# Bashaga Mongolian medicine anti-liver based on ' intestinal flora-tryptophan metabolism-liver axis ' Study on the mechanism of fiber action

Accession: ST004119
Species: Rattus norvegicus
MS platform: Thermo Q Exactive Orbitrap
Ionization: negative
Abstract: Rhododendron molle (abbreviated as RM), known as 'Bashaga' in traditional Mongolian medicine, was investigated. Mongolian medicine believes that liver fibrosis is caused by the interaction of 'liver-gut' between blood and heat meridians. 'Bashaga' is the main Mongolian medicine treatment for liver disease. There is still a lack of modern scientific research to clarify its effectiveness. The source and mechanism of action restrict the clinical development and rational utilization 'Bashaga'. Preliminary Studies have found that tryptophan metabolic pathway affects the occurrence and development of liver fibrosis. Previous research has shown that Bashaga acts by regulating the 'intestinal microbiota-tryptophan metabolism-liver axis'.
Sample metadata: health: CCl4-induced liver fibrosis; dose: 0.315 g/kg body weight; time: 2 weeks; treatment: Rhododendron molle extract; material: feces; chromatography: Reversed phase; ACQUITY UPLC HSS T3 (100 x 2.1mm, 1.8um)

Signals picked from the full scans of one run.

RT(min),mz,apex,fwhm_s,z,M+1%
1.27,373.0585,4.2e5,8,-,-
1.27,100.9322,3.8e5,15,-,-
1.27,197.9015,3.7e5,11,-,-
1.27,116.9196,3.4e5,17,-,-
1.27,129.9351,3.4e5,8,-,-
1.27,225.8966,3.4e5,8,-,-
1.27,145.9296,1.6e5,13,-,-
1.27,454.9264,1.1e5,10,-,-
1.27,113.9249,8.7e4,21,-,-
1.27,117.9178,7.9e4,21,-,-
1.27,232.9229,7.5e4,17,-,-
1.27,366.8696,7.0e4,6,-,-
1.27,275.0560,5.9e4,9,-,-
1.27,358.9205,5.2e4,13,-,-
1.27,118.9649,4.7e4,15,-,-
1.31,362.9404,5.8e5,11,-,-
1.31,264.9341,5.5e5,6,-,-
1.31,410.8629,5.4e5,6,-,-
1.31,411.8789,5.0e5,6,-,-
1.31,243.9557,4.9e5,9,-,-
1.31,508.8690,4.4e5,11,-,-
1.31,248.9599,3.5e5,9,-,-
1.31,427.8536,3.2e5,6,-,-
1.31,395.9044,3.2e5,6,-,-
1.31,327.9169,3.1e5,6,-,-
1.31,244.9372,3.0e5,6,-,-
1.31,180.9720,2.9e5,6,-,-
1.31,311.9432,2.4e5,6,-,-
1.31,343.8919,2.4e5,6,-,-
1.31,327.0657,2.3e5,6,-,-
1.31,478.8513,2.3e5,13,-,-
1.31,356.9219,1.9e5,9,-,-
1.31,259.9293,1.9e5,6,-,-
1.31,258.9163,1.7e5,9,-,-
1.31,457.8735,1.6e5,9,-,-
1.31,443.8288,1.2e5,6,-,-
1.31,213.0850,1.1e5,9,-,-
1.31,145.0971,1.0e5,11,-,-
1.31,379.9299,9.6e4,13,-,-
1.31,200.9645,7.3e4,11,-,-
1.31,216.9365,6.2e4,9,-,-
1.31,262.9188,4.3e4,9,-,-
1.31,156.9743,4.3e4,9,-,-
1.31,265.9499,4.3e4,15,-,-
1.34,190.9275,4.5e5,13,-,-
1.34,154.0610,2.2e5,15,-,-
1.34,179.9353,1.3e5,11,-,-
1.34,192.9279,8.7e4,11,-,-
1.34,184.9150,7.1e4,9,-,-
1.34,291.0286,4.4e4,9,-,-
1.34,198.9355,3.8e4,13,-,-
1.38,162.9388,2.7e5,11,-,-
1.38,173.1034,1.6e5,11,-,-
1.38,291.1560,5.3e4,11,-,-
1.42,183.9123,2.0e5,6,-,-
1.42,239.9027,1.9e5,6,-,-
1.42,104.0340,1.8e5,11,-,-
1.42,217.8793,6.6e4,9,-,-
1.42,259.1408,3.7e4,9,-,-
1.45,118.0496,5.3e5,13,-,-
1.45,132.0290,4.9e5,11,-,-
1.45,289.1403,4.4e5,11,1,12
1.45,145.0607,3.1e5,11,-,-
1.45,132.8666,2.0e5,9,-,-
1.45,203.1394,2.0e5,9,-,-
1.45,119.9456,1.9e5,9,-,-
1.45,390.1517,1.5e5,13,-,-
1.45,181.8966,1.4e5,11,-,-
1.45,175.0714,1.2e5,15,-,-
1.45,321.0869,8.3e4,11,-,-
1.45,121.9427,7.7e4,9,-,-
1.45,259.1198,5.9e4,9,-,-
1.45,260.9576,4.7e4,11,-,-
1.45,253.1304,4.4e4,11,-,-
1.45,464.1882,3.8e4,9,-,-
1.45,274.1408,3.4e4,19,-,-
1.49,135.8935,5.9e5,11,1,5
1.49,214.0479,5.1e5,13,-,-
1.49,204.0036,3.8e5,6,-,-
1.49,241.0114,3.7e5,13,-,-
1.49,168.0267,3.5e5,8,-,-
1.49,317.1463,3.4e5,13,-,-
1.49,231.0227,3.0e5,11,-,-
1.49,315.0809,2.4e5,8,-,-
1.49,203.9911,2.4e5,6,-,-
1.49,179.8407,1.9e5,8,-,-
1.49,355.1178,1.9e5,13,-,-
1.49,132.8989,1.8e5,13,-,-
1.49,177.8437,1.8e5,11,-,-
1.49,158.8456,1.7e5,8,-,-
1.49,203.7982,1.6e5,11,-,-
1.49,206.0008,1.5e5,6,-,-
1.49,197.7976,1.4e5,11,-,-
1.49,342.1302,1.2e5,8,-,-
1.49,325.1070,1.1e5,11,-,-
1.49,307.1509,8.7e4,17,-,-
1.49,170.8698,7.1e4,11,-,-
1.49,469.0510,6.7e4,13,-,-
1.49,213.8521,6.6e4,8,-,-
1.49,217.8648,6.3e4,8,-,-
1.49,156.8940,5.2e4,15,-,-
1.52,205.8389,5.8e5,11,-,-
1.52,245.9705,5.7e5,11,-,-
1.52,183.9697,5.6e5,8,-,-
1.52,193.0345,4.6e5,11,-,-
1.52,125.8719,4.3e5,11,-,-
1.52,273.0380,3.8e5,11,-,-
1.52,346.0102,3.8e5,11,-,-
1.52,272.9076,3.6e5,8,-,-
1.52,256.0494,3.5e5,9,-,-
1.52,196.8105,3.5e5,11,-,-
1.52,122.8928,3.5e5,17,-,-
1.52,270.9585,3.0e5,13,-,-
1.52,102.0546,3.0e5,8,-,-
1.52,236.0341,2.6e5,8,-,-
1.52,267.9440,2.5e5,13,-,-
1.52,212.0124,2.4e5,9,-,-
1.52,232.0463,2.3e5,6,-,-
1.52,306.8872,2.3e5,8,-,-
1.52,196.0277,2.2e5,11,-,-
1.52,209.8330,2.2e5,8,-,-
1.52,381.1082,2.0e5,13,-,-
1.52,308.8844,2.0e5,8,-,-
1.52,163.8457,2.0e5,8,-,-
1.52,306.9987,1.9e5,15,-,-
1.52,217.9305,1.9e5,11,-,-
1.52,241.7928,1.9e5,13,-,-
1.52,234.9335,1.8e5,8,-,-
1.52,161.8487,1.8e5,8,-,-
1.52,239.9378,1.8e5,8,-,-
1.52,331.0455,1.7e5,6,-,-
1.52,219.9688,1.7e5,8,-,-
1.52,118.9256,1.7e5,93,-,-
1.52,245.0334,1.6e5,9,-,-
1.52,167.9961,1.6e5,8,-,-
1.52,231.0109,1.5e5,11,-,-
1.52,190.9433,1.5e5,8,-,-
1.52,273.1455,1.5e5,15,-,-
1.52,124.8899,1.4e5,13,-,-
1.52,242.0797,1.4e5,11,-,-
1.52,243.7901,1.4e5,11,-,-
1.52,446.1773,1.4e5,9,-,-
1.52,246.9882,1.3e5,11,-,-
1.52,194.9050,1.3e5,13,-,-
1.52,313.9495,1.3e5,11,-,-
1.52,286.0599,1.3e5,8,-,-
1.52,225.0609,1.2e5,15,-,-
1.52,240.0544,1.2e5,11,-,-
1.52,349.0186,1.2e5,6,-,-
1.52,159.8589,1.2e5,11,-,-
1.52,315.9798,1.2e5,13,-,-
1.52,334.1252,1.1e5,11,-,-
1.52,272.9742,1.1e5,11,-,-
1.52,126.8797,1.1e5,11,-,-
1.52,255.0289,9.8e4,8,-,-
1.52,272.0449,9.4e4,15,-,-
1.52,287.1358,9.3e4,8,-,-
1.52,362.1568,9.1e4,11,-,-
1.52,136.9086,8.8e4,17,-,-
1.52,168.0325,8.3e4,11,-,-
1.52,229.9977,8.3e4,13,-,-
1.52,192.0870,8.1e4,11,-,-
1.52,297.9693,7.6e4,13,-,-
1.52,261.9783,7.6e4,15,-,-
1.52,222.0978,7.5e4,13,-,-
1.52,215.8678,7.4e4,11,-,-
1.52,232.0932,7.3e4,13,-,-
1.52,259.1296,6.9e4,8,-,-
1.52,122.0234,6.8e4,8,-,-
1.52,205.0821,6.4e4,8,-,-
1.52,202.0824,6.3e4,13,-,-
1.52,400.1467,6.0e4,15,-,-
1.52,157.4853,5.5e4,11,-,-
1.52,116.9313,5.4e4,28,-,-
1.52,261.0725,5.4e4,15,-,-
1.52,275.1247,5.3e4,26,-,-
1.52,280.0494,5.1e4,13,-,-
1.52,154.0168,5.0e4,8,-,-
1.52,172.8415,5.0e4,13,-,-
1.56,185.0115,4.6e5,9,-,-
1.56,182.9959,4.6e5,9,-,-
1.56,315.0139,4.5e5,11,-,-
1.56,259.0126,2.0e5,9,-,-
1.56,324.0932,2.0e5,9,-,-
1.56,210.0069,2.0e5,11,-,-
1.56,182.0118,1.9e5,11,-,-
1.56,288.9524,1.9e5,13,-,-
1.56,162.0761,1.8e5,13,-,-
1.56,188.0013,1.7e5,11,-,-
1.56,237.9383,1.6e5,11,-,-
1.56,240.0178,1.6e5,13,-,-
1.56,143.8639,1.6e5,15,-,-
1.56,195.0072,1.6e5,9,-,-
1.56,123.9007,1.5e5,15,-,-
1.56,150.9695,1.4e5,11,-,-
1.56,211.0006,1.2e5,13,-,-
1.56,243.0616,1.2e5,13,-,-
1.56,394.0202,1.2e5,9,-,-
1.56,253.0132,1.1e5,11,-,-
1.56,375.0601,1.0e5,9,-,-
